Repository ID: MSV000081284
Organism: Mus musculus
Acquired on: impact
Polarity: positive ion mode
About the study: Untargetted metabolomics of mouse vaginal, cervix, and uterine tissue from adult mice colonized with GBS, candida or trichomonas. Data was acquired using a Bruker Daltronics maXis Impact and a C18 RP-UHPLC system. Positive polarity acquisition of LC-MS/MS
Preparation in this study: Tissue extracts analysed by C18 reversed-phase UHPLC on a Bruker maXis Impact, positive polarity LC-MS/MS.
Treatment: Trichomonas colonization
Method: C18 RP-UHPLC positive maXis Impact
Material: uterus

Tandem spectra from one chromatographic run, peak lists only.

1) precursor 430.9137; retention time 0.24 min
m/z 158.9639: 100,
m/z 90.9768: 98,
m/z 226.9520: 50,
m/z 169.9856: 44,
m/z 186.9118: 29,
m/z 164.9297: 21,
m/z 246.8687: 20,
m/z 254.8996: 17,
m/z 260.8423: 14,
m/z 98.9186: 11

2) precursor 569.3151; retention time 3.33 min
m/z 569.3113: 100,
m/z 155.0688: 14,
m/z 566.3272: 9,
m/z 129.1037: 7,
m/z 102.0561: 4

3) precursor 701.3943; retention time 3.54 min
m/z 701.3922: 100,
m/z 129.1024: 10,
m/z 644.0078: 8,
m/z 244.0914: 4

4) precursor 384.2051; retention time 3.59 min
m/z 384.2056: 100,
m/z 382.2084: 32,
m/z 331.2169: 23,
m/z 381.6984: 21,
m/z 84.0815: 17,
m/z 145.0500: 15,
m/z 89.0623: 14

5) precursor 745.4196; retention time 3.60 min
m/z 745.4230: 100,
m/z 159.0892: 6,
m/z 129.1017: 5,
m/z 86.0949: 5

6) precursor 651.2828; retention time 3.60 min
m/z 651.2853: 100,
m/z 649.2693: 19,
m/z 129.1015: 8,
m/z 184.0709: 5,
m/z 417.1884: 3

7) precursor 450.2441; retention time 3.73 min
m/z 450.2476: 100,
m/z 447.2372: 24,
m/z 447.7343: 11,
m/z 133.0858: 7,
m/z 155.0720: 7,
m/z 448.2325: 6,
m/z 174.0724: 6,
m/z 173.0806: 6,
m/z 425.2100: 5,
m/z 99.0457: 4

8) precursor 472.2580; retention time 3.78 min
m/z 472.2570: 100,
m/z 469.2520: 16,
m/z 469.7520: 14,
m/z 102.0912: 13,
m/z 166.0902: 7,
m/z 470.2523: 6,
m/z 403.1953: 5,
m/z 238.0888: 4,
m/z 321.1248: 3,
m/z 177.1124: 3

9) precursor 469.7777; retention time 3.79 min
m/z 133.0868: 100,
m/z 177.1113: 99,
m/z 89.0604: 81,
m/z 95.0488: 63,
m/z 202.1075: 60,
m/z 102.0917: 58

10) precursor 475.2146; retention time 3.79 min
m/z 472.2570: 100,
m/z 472.7591: 66,
m/z 475.2156: 52,
m/z 473.2623: 26,
m/z 473.2029: 11,
m/z 202.1083: 7,
m/z 123.1192: 5

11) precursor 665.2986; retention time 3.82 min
m/z 665.2990: 100,
m/z 663.2822: 33,
m/z 355.0452: 10,
m/z 333.0593: 6,
m/z 385.0462: 4,
m/z 622.0234: 4,
m/z 357.1538: 4,
m/z 310.6913: 4,
m/z 129.1008: 3,
m/z 356.0489: 3

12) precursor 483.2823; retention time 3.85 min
m/z 385.0498: 100,
m/z 311.0796: 41,
m/z 367.0434: 22,
m/z 156.0770: 21,
m/z 156.0104: 19,
m/z 386.0520: 13,
m/z 349.0290: 13,
m/z 312.0859: 9,
m/z 173.0788: 8,
m/z 155.0693: 8

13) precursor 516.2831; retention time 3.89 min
m/z 516.2843: 100,
m/z 333.0639: 32,
m/z 513.2768: 17,
m/z 385.0500: 9,
m/z 513.7755: 9,
m/z 89.0593: 8,
m/z 311.0795: 7

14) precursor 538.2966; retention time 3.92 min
m/z 538.2969: 100,
m/z 535.2385: 9,
m/z 177.1118: 6,
m/z 110.0713: 5,
m/z 535.7949: 5,
m/z 536.2366: 5,
m/z 536.2888: 4,
m/z 155.0695: 4,
m/z 287.1477: 3

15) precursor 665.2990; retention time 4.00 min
m/z 665.2980: 100,
m/z 622.0293: 8,
m/z 129.1033: 5,
m/z 86.0978: 5,
m/z 475.2169: 4,
m/z 663.2714: 3,
m/z 120.0800: 3,
m/z 70.0611: 3,
m/z 184.0703: 3,
m/z 110.0704: 3

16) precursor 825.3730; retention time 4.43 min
m/z 825.3759: 100,
m/z 129.1016: 4,
m/z 86.0983: 4,
m/z 120.0794: 3,
m/z 213.0935: 3,
m/z 155.0714: 3,
m/z 72.0810: 2,
m/z 195.1113: 2,
m/z 187.1088: 2

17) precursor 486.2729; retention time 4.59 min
m/z 486.2729: 100,
m/z 484.2566: 25,
m/z 203.0474: 8,
m/z 273.1548: 6,
m/z 135.0657: 5,
m/z 232.1176: 4

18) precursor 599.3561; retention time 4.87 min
m/z 599.3576: 100,
m/z 597.3428: 15,
m/z 184.0721: 9,
m/z 373.1902: 5

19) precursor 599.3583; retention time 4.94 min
m/z 599.3568: 100,
m/z 597.3389: 10,
m/z 184.0726: 7,
m/z 373.1852: 5,
m/z 155.0688: 3,
m/z 104.1049: 2

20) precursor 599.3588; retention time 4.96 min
m/z 599.3569: 100,
m/z 184.0728: 5,
m/z 597.3384: 5,
m/z 373.1921: 3,
m/z 417.2545: 3

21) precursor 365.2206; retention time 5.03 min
m/z 365.2191: 100,
m/z 195.1155: 11,
m/z 363.1997: 5,
m/z 81.0727: 3,
m/z 196.1214: 3,
m/z 157.1000: 3,
m/z 282.1873: 2,
m/z 183.1105: 2

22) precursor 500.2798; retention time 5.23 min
m/z 415.2358: 100,
m/z 498.2758: 69,
m/z 145.1018: 52,
m/z 359.2556: 52,
m/z 417.2485: 46,
m/z 183.1187: 37,
m/z 169.1019: 34,
m/z 361.2699: 33

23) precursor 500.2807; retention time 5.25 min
m/z 415.2339: 100,
m/z 498.2710: 56,
m/z 497.2827: 31,
m/z 416.2327: 23,
m/z 359.2538: 21

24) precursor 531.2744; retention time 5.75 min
m/z 119.0855: 100,
m/z 133.0644: 14,
m/z 120.0893: 11,
m/z 263.1279: 10,
m/z 135.0798: 5,
m/z 118.0860: 4,
m/z 129.0546: 3,
m/z 107.0861: 2

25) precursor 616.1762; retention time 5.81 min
m/z 616.1799: 100,
m/z 557.1631: 27,
m/z 558.1694: 18,
m/z 614.1775: 10,
m/z 540.0050: 6,
m/z 558.0167: 5,
m/z 557.1125: 5,
m/z 523.2216: 5,
m/z 184.0741: 5,
m/z 393.9787: 4

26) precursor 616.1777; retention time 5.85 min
m/z 616.1780: 100,
m/z 557.1654: 20,
m/z 558.1690: 10,
m/z 540.0010: 9,
m/z 614.1854: 8,
m/z 477.9935: 6,
m/z 119.0860: 4,
m/z 614.3430: 4,
m/z 558.0261: 4,
m/z 415.9777: 3

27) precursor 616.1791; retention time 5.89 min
m/z 616.1787: 100,
m/z 557.1630: 33,
m/z 540.0106: 19,
m/z 558.1716: 14,
m/z 614.1695: 10,
m/z 184.0718: 7,
m/z 614.3339: 6,
m/z 572.1525: 5,
m/z 558.0222: 5

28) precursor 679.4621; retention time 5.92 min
m/z 679.4614: 100,
m/z 184.0708: 8,
m/z 337.1117: 5

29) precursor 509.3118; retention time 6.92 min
m/z 509.3130: 100,
m/z 507.2976: 23,
m/z 184.0743: 4,
m/z 339.2906: 4,
m/z 463.2686: 2,
m/z 155.0063: 2,
m/z 104.1057: 1,
m/z 506.2792: 1,
m/z 507.8080: 1,
m/z 507.1815: 1

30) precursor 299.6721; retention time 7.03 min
m/z 184.0722: 100,
m/z 190.9631: 47,
m/z 104.1067: 41,
m/z 172.9513: 40,
m/z 136.9312: 39,
m/z 154.9410: 39,
m/z 228.9770: 33,
m/z 198.9684: 23,
m/z 210.9677: 23,
m/z 131.0007: 22

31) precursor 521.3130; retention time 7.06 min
m/z 184.0726: 100,
m/z 104.1068: 24,
m/z 341.3046: 6,
m/z 124.9991: 5,
m/z 506.3604: 5,
m/z 86.0967: 4,
m/z 185.0757: 4,
m/z 258.1096: 4

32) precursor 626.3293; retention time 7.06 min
m/z 623.0301: 100,
m/z 184.0723: 92,
m/z 341.3024: 29,
m/z 624.0332: 27,
m/z 441.3191: 24,
m/z 623.3171: 23,
m/z 283.0189: 18,
m/z 185.0748: 13,
m/z 541.0070: 10,
m/z 624.3207: 9

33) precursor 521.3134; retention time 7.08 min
m/z 184.0726: 100,
m/z 104.1067: 25,
m/z 124.9993: 6,
m/z 341.3040: 5,
m/z 506.3599: 5,
m/z 86.0969: 4,
m/z 185.0757: 4,
m/z 258.1089: 3

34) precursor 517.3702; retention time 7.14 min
m/z 517.3698: 100,
m/z 184.0732: 1,
m/z 297.2766: 1,
m/z 477.2342: 1

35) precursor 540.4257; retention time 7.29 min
m/z 340.3198: 100,
m/z 283.2621: 41,
m/z 184.0727: 31,
m/z 341.3223: 25,
m/z 540.4236: 24,
m/z 123.1158: 18,
m/z 102.0908: 10,
m/z 366.3362: 5,
m/z 284.2649: 5,
m/z 538.3822: 5

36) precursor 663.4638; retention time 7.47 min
m/z 663.4632: 100,
m/z 184.0719: 69,
m/z 284.3305: 6,
m/z 311.2945: 6,
m/z 185.0725: 6,
m/z 283.2610: 5,
m/z 285.3345: 5,
m/z 477.3565: 4,
m/z 341.3059: 4,
m/z 481.3505: 3

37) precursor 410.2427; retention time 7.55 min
m/z 410.2434: 100,
m/z 184.0706: 14,
m/z 337.2019: 6,
m/z 408.2260: 5,
m/z 264.2688: 5

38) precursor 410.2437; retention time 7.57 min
m/z 410.2441: 100,
m/z 184.0705: 14,
m/z 86.0973: 4

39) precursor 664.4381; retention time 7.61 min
m/z 664.4373: 100,
m/z 184.0721: 90,
m/z 283.2615: 22,
m/z 311.2944: 19,
m/z 341.3036: 6,
m/z 481.3512: 4,
m/z 185.0787: 4,
m/z 267.2672: 3,
m/z 521.3824: 3,
m/z 662.4358: 3

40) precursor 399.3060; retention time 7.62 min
m/z 399.3059: 100,
m/z 311.2935: 9,
m/z 312.2951: 1,
m/z 175.0152: 1,
m/z 217.1045: 1,
m/z 157.1034: 1,
m/z 124.0726: 1

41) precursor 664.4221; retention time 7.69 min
m/z 184.0723: 100,
m/z 283.2623: 12,
m/z 311.2939: 12,
m/z 185.0746: 7,
m/z 481.3863: 7,
m/z 124.9992: 3,
m/z 312.2979: 3,
m/z 527.3685: 2

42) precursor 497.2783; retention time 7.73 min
m/z 497.2774: 100,
m/z 441.2161: 19,
m/z 184.0732: 19,
m/z 442.2158: 6,
m/z 494.5638: 4

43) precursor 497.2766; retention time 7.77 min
m/z 497.2764: 100,
m/z 441.2137: 30,
m/z 184.0713: 11,
m/z 322.3424: 11,
m/z 442.2162: 7,
m/z 323.3452: 6,
m/z 226.9473: 4,
m/z 495.2792: 3,
m/z 86.0943: 3

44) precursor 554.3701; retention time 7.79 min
m/z 554.3708: 100,
m/z 299.1940: 15,
m/z 184.0727: 11,
m/z 552.3953: 4,
m/z 369.3353: 3,
m/z 311.2921: 3,
m/z 411.3451: 3,
m/z 551.3541: 3,
m/z 412.3509: 2,
m/z 104.1049: 2

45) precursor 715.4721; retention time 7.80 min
m/z 184.0720: 100,
m/z 715.4667: 72,
m/z 575.5003: 9,
m/z 529.3825: 6,
m/z 712.4590: 5,
m/z 373.2122: 4,
m/z 341.2989: 4,
m/z 653.3700: 3,
m/z 117.0914: 3,
m/z 654.3855: 3

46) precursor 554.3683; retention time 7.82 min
m/z 554.3710: 100,
m/z 299.1946: 16,
m/z 184.0739: 5,
m/z 411.3485: 3,
m/z 552.3943: 3,
m/z 300.1983: 2,
m/z 417.3084: 2,
m/z 552.3030: 2,
m/z 551.3382: 1,
m/z 104.1074: 1

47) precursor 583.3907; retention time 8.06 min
m/z 583.3904: 100,
m/z 184.0711: 3,
m/z 519.2570: 3,
m/z 505.3349: 1,
m/z 447.2880: 1,
m/z 389.2468: 1

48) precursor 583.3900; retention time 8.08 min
m/z 583.3905: 100,
m/z 184.0731: 2,
m/z 331.2112: 1,
m/z 157.1041: 1,
m/z 563.3688: 1,
m/z 580.3419: 1,
m/z 117.0930: 1,
m/z 447.2979: 1

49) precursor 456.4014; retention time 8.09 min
m/z 456.4010: 100,
m/z 85.0267: 41,
m/z 184.0750: 13,
m/z 339.3231: 12,
m/z 397.3360: 10,
m/z 144.0999: 5,
m/z 295.2903: 5

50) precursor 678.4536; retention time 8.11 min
m/z 678.4520: 100,
m/z 184.0722: 52,
m/z 495.3995: 5,
m/z 185.0730: 4,
m/z 676.4564: 4,
m/z 534.4163: 4,
m/z 117.0911: 2,
m/z 675.4203: 2,
m/z 157.1037: 2

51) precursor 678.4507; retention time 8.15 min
m/z 678.4512: 100,
m/z 184.0708: 25,
m/z 675.4526: 4,
m/z 133.0865: 4,
m/z 495.4095: 3,
m/z 676.4079: 3,
m/z 347.2045: 3

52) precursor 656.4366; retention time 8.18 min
m/z 656.4369: 100,
m/z 653.4044: 18,
m/z 184.0723: 12,
m/z 654.4140: 11,
m/z 654.3573: 3,
m/z 265.1366: 3

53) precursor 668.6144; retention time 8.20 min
m/z 283.2609: 100,
m/z 311.2914: 97,
m/z 668.6166: 51,
m/z 284.2638: 22,
m/z 312.2973: 21,
m/z 309.2753: 7,
m/z 184.0703: 4,
m/z 666.4125: 3,
m/z 634.4259: 2,
m/z 311.2200: 2

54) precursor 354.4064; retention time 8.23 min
m/z 354.4073: 100,
m/z 184.0701: 25,
m/z 264.2657: 12,
m/z 125.0003: 4,
m/z 132.0110: 3

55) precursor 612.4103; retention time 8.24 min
m/z 612.4103: 100,
m/z 184.0722: 2,
m/z 447.2891: 2,
m/z 283.2580: 1,
m/z 313.1990: 1,
m/z 609.4394: 1,
m/z 609.3983: 1

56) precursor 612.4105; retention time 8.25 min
m/z 612.4099: 100,
m/z 609.3890: 1,
m/z 610.3647: 1,
m/z 184.0703: 1,
m/z 563.3761: 1,
m/z 447.2787: 1,
m/z 175.1277: 1,
m/z 389.2484: 1

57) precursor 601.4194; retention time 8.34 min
m/z 543.3383: 100,
m/z 447.2856: 66,
m/z 117.0892: 42,
m/z 104.1057: 36,
m/z 389.2483: 30,
m/z 301.2108: 29,
m/z 146.9802: 29,
m/z 448.2917: 25,
m/z 563.3795: 24,
m/z 184.0711: 22

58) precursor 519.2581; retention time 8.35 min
m/z 519.2568: 100,
m/z 516.3948: 17,
m/z 517.3961: 5,
m/z 515.3888: 3,
m/z 459.2422: 3,
m/z 517.3010: 2,
m/z 363.1660: 2,
m/z 264.2745: 2,
m/z 451.2981: 2,
m/z 371.2598: 2

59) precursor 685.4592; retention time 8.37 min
m/z 685.4578: 100,
m/z 184.0706: 8,
m/z 683.4444: 5,
m/z 317.2060: 3,
m/z 335.2174: 3,
m/z 391.2375: 2,
m/z 373.2330: 1,
m/z 682.4378: 1,
m/z 681.9296: 1,
m/z 389.2261: 1

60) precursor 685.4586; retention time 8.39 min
m/z 685.4590: 100,
m/z 184.0722: 5,
m/z 683.4360: 4,
m/z 317.2041: 3,
m/z 335.2212: 3,
m/z 391.2404: 2,
m/z 117.0913: 2,
m/z 682.4319: 2,
m/z 333.2035: 2,
m/z 373.2325: 1

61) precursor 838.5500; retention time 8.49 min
m/z 184.0713: 100,
m/z 655.4856: 24,
m/z 838.5482: 20,
m/z 779.4775: 16,
m/z 777.4614: 10,
m/z 836.5303: 10,
m/z 653.4679: 9,
m/z 656.4868: 9,
m/z 780.4811: 8,
m/z 778.4668: 6

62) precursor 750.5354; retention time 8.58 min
m/z 184.0708: 100,
m/z 361.2708: 65,
m/z 362.2748: 12,
m/z 185.0733: 12,
m/z 390.2726: 11,
m/z 387.2870: 10,
m/z 747.5103: 10,
m/z 609.5233: 10,
m/z 704.4670: 10,
m/z 385.2683: 8

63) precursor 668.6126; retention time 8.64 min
m/z 283.2600: 100,
m/z 311.2919: 91,
m/z 668.6129: 49,
m/z 284.2636: 23,
m/z 312.2952: 21,
m/z 665.4144: 8,
m/z 309.2760: 6,
m/z 666.4169: 5,
m/z 666.6034: 3,
m/z 184.0704: 2

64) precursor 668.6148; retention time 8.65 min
m/z 283.2603: 100,
m/z 311.2918: 99,
m/z 668.6130: 40,
m/z 312.2950: 22,
m/z 284.2633: 19,
m/z 665.4116: 5,
m/z 666.4172: 4,
m/z 309.2783: 3,
m/z 666.5930: 2

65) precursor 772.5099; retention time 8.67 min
m/z 184.0712: 100,
m/z 772.5077: 36,
m/z 185.0750: 8,
m/z 631.4886: 8,
m/z 729.4816: 6,
m/z 769.4865: 5,
m/z 730.4792: 5,
m/z 770.5046: 4,
m/z 146.9801: 4,
m/z 164.0068: 4

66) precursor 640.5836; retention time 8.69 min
m/z 283.2603: 100,
m/z 640.5817: 29,
m/z 311.2915: 28,
m/z 255.2291: 26,
m/z 284.2643: 20,
m/z 312.2937: 7,
m/z 256.2331: 6,
m/z 285.2697: 3

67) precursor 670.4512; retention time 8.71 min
m/z 670.4507: 100,
m/z 283.2606: 83,
m/z 311.2917: 69,
m/z 668.6136: 35,
m/z 284.2655: 16,
m/z 312.2948: 14,
m/z 285.2674: 3,
m/z 313.2995: 2,
m/z 668.4147: 2

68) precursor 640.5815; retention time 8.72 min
m/z 283.2600: 100,
m/z 640.5803: 35,
m/z 311.2914: 30,
m/z 255.2292: 29,
m/z 284.2642: 16,
m/z 312.2937: 7,
m/z 256.2325: 5,
m/z 285.2663: 3

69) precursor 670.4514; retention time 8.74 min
m/z 670.4510: 100,
m/z 283.2603: 82,
m/z 311.2915: 75,
m/z 668.6115: 34,
m/z 312.2942: 17,
m/z 284.2640: 16,
m/z 313.2964: 2,
m/z 285.2656: 2

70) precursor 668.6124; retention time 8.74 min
m/z 283.2602: 100,
m/z 311.2917: 93,
m/z 668.6134: 46,
m/z 284.2642: 20,
m/z 312.2938: 19,
m/z 309.2762: 3,
m/z 313.2982: 3,
m/z 665.4047: 2,
m/z 665.4908: 2

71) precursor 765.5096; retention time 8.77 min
m/z 765.5110: 100,
m/z 184.0713: 68,
m/z 625.5161: 12,
m/z 185.0746: 11,
m/z 709.5060: 8,
m/z 623.4960: 5,
m/z 626.5153: 4,
m/z 763.4895: 4,
m/z 621.4866: 4,
m/z 164.0051: 3

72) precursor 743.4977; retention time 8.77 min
m/z 184.0711: 100,
m/z 743.4981: 59,
m/z 601.5143: 18,
m/z 703.4626: 8,
m/z 602.5195: 8,
m/z 185.0751: 7,
m/z 164.0050: 5,
m/z 704.4670: 5,
m/z 683.4966: 4,
m/z 120.9665: 4

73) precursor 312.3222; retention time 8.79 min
m/z 312.3221: 100,
m/z 88.0759: 22,
m/z 184.8861: 4

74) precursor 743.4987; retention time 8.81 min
m/z 184.0710: 100,
m/z 743.4961: 46,
m/z 601.5099: 15,
m/z 703.4609: 7,
m/z 185.0749: 6,
m/z 602.5176: 5,
m/z 164.0062: 4,
m/z 683.4921: 4,
m/z 605.5469: 2

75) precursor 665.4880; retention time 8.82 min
m/z 311.2906: 100,
m/z 283.2607: 99,
m/z 665.4897: 71,
m/z 312.2954: 13,
m/z 284.2638: 10,
m/z 409.2532: 5,
m/z 309.2744: 5,
m/z 663.4542: 4,
m/z 353.2289: 3,
m/z 184.0707: 3

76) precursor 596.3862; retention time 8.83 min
m/z 596.3861: 100,
m/z 184.0698: 11,
m/z 594.4454: 6,
m/z 104.1059: 5,
m/z 593.3826: 4,
m/z 389.2311: 3,
m/z 331.2006: 3,
m/z 563.3852: 3,
m/z 115.0762: 3

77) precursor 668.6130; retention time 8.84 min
m/z 283.2599: 100,
m/z 311.2912: 93,
m/z 668.6129: 45,
m/z 665.4897: 31,
m/z 284.2630: 21,
m/z 666.4939: 20,
m/z 312.2941: 19,
m/z 309.2748: 4,
m/z 353.2298: 2

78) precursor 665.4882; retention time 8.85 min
m/z 283.2601: 100,
m/z 311.2914: 89,
m/z 665.4899: 59,
m/z 312.2937: 11,
m/z 284.2643: 11,
m/z 309.2753: 6,
m/z 409.2505: 4,
m/z 663.4680: 3,
m/z 353.2237: 3,
m/z 645.0920: 2

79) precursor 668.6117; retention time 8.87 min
m/z 283.2598: 100,
m/z 311.2909: 97,
m/z 668.6113: 46,
m/z 665.4868: 31,
m/z 284.2622: 20,
m/z 312.2943: 20,
m/z 666.4924: 18,
m/z 309.2746: 3,
m/z 285.2674: 3,
m/z 313.2983: 3

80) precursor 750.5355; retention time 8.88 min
m/z 184.0710: 100,
m/z 361.2698: 51,
m/z 387.2844: 14,
m/z 185.0735: 13,
m/z 747.5090: 12,
m/z 362.2749: 11,
m/z 390.2731: 11,
m/z 609.5164: 8,
m/z 750.5244: 7,
m/z 704.4599: 7

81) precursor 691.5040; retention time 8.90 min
m/z 691.5037: 100,
m/z 689.4849: 10,
m/z 688.4729: 8,
m/z 353.2261: 6,
m/z 409.2521: 5,
m/z 689.1086: 4,
m/z 184.0712: 4,
m/z 505.3268: 3,
m/z 688.7759: 2,
m/z 339.2858: 2

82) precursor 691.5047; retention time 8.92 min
m/z 691.5035: 100,
m/z 689.4877: 13,
m/z 353.2250: 7,
m/z 688.4698: 6,
m/z 409.2498: 5,
m/z 505.3320: 4,
m/z 309.2733: 4,
m/z 184.0706: 3,
m/z 331.2043: 3,
m/z 689.1118: 2

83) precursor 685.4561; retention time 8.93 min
m/z 685.4566: 100,
m/z 683.4380: 25,
m/z 683.7614: 11,
m/z 319.2182: 5,
m/z 389.2428: 3,
m/z 563.3589: 3,
m/z 505.3308: 3,
m/z 117.0912: 3,
m/z 659.4297: 3,
m/z 564.3752: 3

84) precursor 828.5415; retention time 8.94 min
m/z 184.0705: 100,
m/z 828.5425: 46,
m/z 645.4780: 41,
m/z 769.4722: 37,
m/z 146.9794: 26,
m/z 646.4816: 19,
m/z 770.4719: 19,
m/z 647.4943: 9,
m/z 185.0739: 8,
m/z 771.4799: 7

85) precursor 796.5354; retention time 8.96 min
m/z 184.0706: 100,
m/z 794.5312: 45,
m/z 795.0303: 44,
m/z 613.4744: 36,
m/z 796.5362: 29,
m/z 737.4657: 27,
m/z 614.4745: 14,
m/z 738.4663: 13,
m/z 146.9794: 11,
m/z 611.4562: 7

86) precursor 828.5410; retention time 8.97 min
m/z 184.0705: 100,
m/z 828.5435: 49,
m/z 645.4787: 41,
m/z 769.4721: 38,
m/z 146.9799: 29,
m/z 646.4801: 20,
m/z 770.4708: 19,
m/z 623.4984: 14,
m/z 647.4871: 9,
m/z 771.4796: 7

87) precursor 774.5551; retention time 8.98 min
m/z 184.0707: 100,
m/z 772.5173: 24,
m/z 773.0195: 21,
m/z 756.5441: 9,
m/z 185.0738: 6,
m/z 757.5485: 5,
m/z 771.4922: 4,
m/z 164.0057: 2

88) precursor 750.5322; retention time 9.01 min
m/z 184.0707: 100,
m/z 361.2693: 36,
m/z 747.5035: 9,
m/z 390.2707: 8,
m/z 185.0730: 8,
m/z 387.2838: 7,
m/z 362.2717: 7,
m/z 609.5123: 5,
m/z 292.2948: 5,
m/z 164.0070: 4

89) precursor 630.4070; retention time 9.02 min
m/z 630.4077: 100,
m/z 223.0635: 4,
m/z 598.3969: 4,
m/z 264.2621: 4

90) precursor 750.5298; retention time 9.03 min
m/z 184.0702: 100,
m/z 361.2685: 27,
m/z 747.4938: 12,
m/z 185.0729: 8,
m/z 362.2725: 8,
m/z 387.2839: 8,
m/z 390.2698: 5,
m/z 609.5170: 5,
m/z 119.0829: 4,
m/z 129.0545: 3

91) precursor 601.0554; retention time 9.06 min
m/z 601.0540: 100,
m/z 598.3873: 10,
m/z 598.8969: 8,
m/z 599.4033: 7,
m/z 447.2913: 4,
m/z 255.2205: 3,
m/z 184.0736: 3,
m/z 226.9443: 3,
m/z 283.2561: 3

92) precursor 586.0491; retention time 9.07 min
m/z 586.0464: 100,
m/z 242.8440: 6,
m/z 583.3936: 4,
m/z 554.3657: 4,
m/z 157.1220: 4,
m/z 158.9606: 3

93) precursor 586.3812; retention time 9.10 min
m/z 586.3807: 100,
m/z 584.3680: 5,
m/z 371.2395: 4

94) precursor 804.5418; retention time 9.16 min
m/z 184.0704: 100,
m/z 804.5410: 30,
m/z 621.4777: 28,
m/z 745.4681: 23,
m/z 146.9795: 20,
m/z 801.5369: 17,
m/z 802.0377: 15,
m/z 746.4725: 11,
m/z 622.4796: 10,
m/z 802.5422: 9

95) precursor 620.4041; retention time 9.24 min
m/z 620.4032: 100,
m/z 539.9970: 77,
m/z 477.9829: 32,
m/z 558.0084: 26,
m/z 475.9862: 18,
m/z 455.9829: 13,
m/z 393.9646: 12,
m/z 413.9735: 12,
m/z 415.9637: 11,
m/z 540.9962: 9

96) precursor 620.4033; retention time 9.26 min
m/z 620.4045: 100,
m/z 539.9978: 64,
m/z 477.9795: 23,
m/z 558.0076: 22,
m/z 393.9638: 16,
m/z 475.9880: 15,
m/z 455.9780: 15,
m/z 413.9689: 10,
m/z 331.9491: 8,
m/z 415.9687: 8

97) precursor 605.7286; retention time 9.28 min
m/z 605.7267: 100,
m/z 184.0697: 36,
m/z 104.1048: 11,
m/z 603.4171: 4,
m/z 602.4639: 3,
m/z 505.3174: 3,
m/z 117.0909: 3,
m/z 200.9483: 2,
m/z 548.3555: 2,
m/z 490.2999: 2

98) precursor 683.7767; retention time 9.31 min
m/z 683.7749: 100,
m/z 297.2729: 7,
m/z 311.2880: 5,
m/z 681.4044: 4,
m/z 681.4518: 3,
m/z 680.7596: 3,
m/z 133.0848: 3,
m/z 447.2775: 3,
m/z 305.1608: 2,
m/z 312.2903: 2

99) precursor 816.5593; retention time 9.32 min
m/z 184.0702: 100,
m/z 816.5568: 13,
m/z 185.0735: 8,
m/z 761.4623: 7,
m/z 637.4733: 6,
m/z 164.0042: 3,
m/z 762.4677: 3,
m/z 814.5356: 2,
m/z 673.5023: 2,
m/z 638.4728: 2

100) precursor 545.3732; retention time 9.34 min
m/z 545.3727: 100,
m/z 205.0809: 15,
m/z 341.2976: 8,
m/z 543.3237: 3
